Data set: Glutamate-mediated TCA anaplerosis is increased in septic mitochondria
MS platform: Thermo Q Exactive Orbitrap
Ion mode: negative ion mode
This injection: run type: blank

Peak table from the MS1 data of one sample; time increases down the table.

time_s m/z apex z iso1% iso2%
2062 758.029 1.3e5 - - -
2063 969.038 1.3e5 2 65 -
2064 526.989 2.1e5 - - -
2064 608.993 1.6e5 - - -
2064 387.015 1.2e5 - - -
2064 798.043 4.5e5 - - -
2064 865.025 2.1e5 - - -
2064 947.025 1.8e5 - - -
2064 594.025 1.8e5 - - -
2064 690.995 1.2e5 - - -
2064 840.030 1.2e5 - - -
2064 387.040 1.2e5 - - -
2065 701.023 5.9e5 - - -
2065 373.011 1.7e6 - - -
2065 757.025 5.3e5 - - -
2066 738.999 2.1e5 - - -
2066 387.017 1.3e5 - - -
2067 661.008 1.3e5 - - -
2069 362.982 3.0e5 - - -
2072 127.001 2.2e6 - - -
2072 291.008 1.0e6 - - -
2072 209.005 4.9e5 1 8 -
2072 280.979 1.8e5 - - -
2075 579.006 1.4e5 - - -
2075 497.003 1.6e5 - - -
2079 731.011 1.7e5 1 21 -
2079 470.989 1.3e5 - - -
2081 567.008 3.6e5 - - -
2081 442.994 1.4e5 - - -
2082 320.998 3.9e5 - - -
2082 649.010 2.5e5 - - -
2082 403.001 7.0e5 1 11 -
2082 96.960 7.0e5 - - -
2082 485.005 6.0e5 - - -
2082 388.985 1.2e5 - - -
2083 156.991 6.4e5 - - -
2088 100.934 5.7e5 - - -
2088 141.015 1.9e5 - - -
2089 299.007 1.9e5 - - -
2091 325.017 2.0e5 - - -
2092 407.021 1.7e5 - - -
2092 693.044 1.6e5 1 30 -
2092 463.013 1.3e5 - - -
2092 611.042 2.3e5 1 30 13
2092 161.011 1.7e5 1 20 -
2092 201.021 1.6e5 - - -
2092 515.024 1.5e5 - - -
2093 365.033 2.4e6 1 12 15
2093 529.039 5.0e5 1 23 14
2093 351.017 4.2e5 1 11 17
2093 447.036 1.7e6 1 17 13
2093 284.030 4.0e5 - - -
2094 269.014 4.8e5 1 8 -
2094 433.020 4.1e5 1 20 16
2094 589.048 3.7e5 1 38 36
2094 671.050 2.3e5 1 38 30
2094 493.029 1.7e5 1 38 28
2095 202.027 3.0e6 1 2 8
2095 507.045 8.7e5 1 32 24
2095 425.041 5.6e5 1 30 30
2095 301.027 4.5e5 1 22 23
2095 383.031 1.6e5 1 23 -
2095 343.038 2.0e6 1 20 29
2095 187.010 1.4e6 1 6 3
2095 159.015 3.6e5 1 11 11
2095 173.031 3.5e5 1 12 15
2095 157.036 2.7e5 1 14 14
2095 188.011 1.6e5 - - -
2096 174.002 4.7e5 - - -
2096 329.022 2.8e5 1 24 32
2096 176.981 2.7e5 - - -
2096 229.057 1.8e5 - - -
2096 236.993 1.5e5 - - -
2096 605.025 1.3e5 - - -
2098 523.023 2.6e5 - - -
2098 359.015 7.3e5 - - -
2098 441.019 3.4e5 1 21 16
2099 361.013 1.3e5 - - -
2100 220.997 2.7e5 - - -
2100 463.014 2.7e5 1 17 -
2100 381.010 6.5e5 1 12 -
2104 115.921 2.7e6 - - -
2104 299.007 1.5e6 1 8 2
2104 202.988 8.4e5 1 5 -
2104 231.979 3.9e5 - - -
2104 189.980 3.6e5 - - -
2104 116.921 3.2e5 1 9 -
2104 174.993 1.5e5 - - -
2105 113.926 1.5e5 - - -
2105 189.008 4.9e5 - - -
2105 374.993 2.5e5 - - -
2105 192.959 1.6e5 - - -
2107 130.944 6.3e5 - - -
2108 115.921 2.5e6 - - -
2108 234.976 1.8e6 - - -
2108 284.991 1.5e5 - - -
2108 398.983 1.4e5 - - -
2110 115.921 2.3e6 - - -
2112 316.980 2.3e5 1 13 -
2113 115.921 2.8e6 - - -
2113 116.929 8.4e5 - - -
2113 236.972 7.4e5 - - -
2113 187.010 4.6e5 - - -
2113 132.924 1.3e5 - - -
2119 115.921 2.7e6 - - -
2123 121.030 6.6e5 - - -
2129 115.921 2.2e6 - - -
2130 99.009 1.3e5 - - -
2132 99.009 1.3e5 - - -
2139 115.921 1.9e6 - - -
2140 99.009 1.4e5 - - -
2149 115.921 2.0e6 - - -
2156 99.009 1.2e5 - - -
2158 99.009 1.4e5 - - -
2158 116.929 8.7e5 - - -
2209 198.979 1.2e5 - - -
2212 139.000 2.2e6 - - -
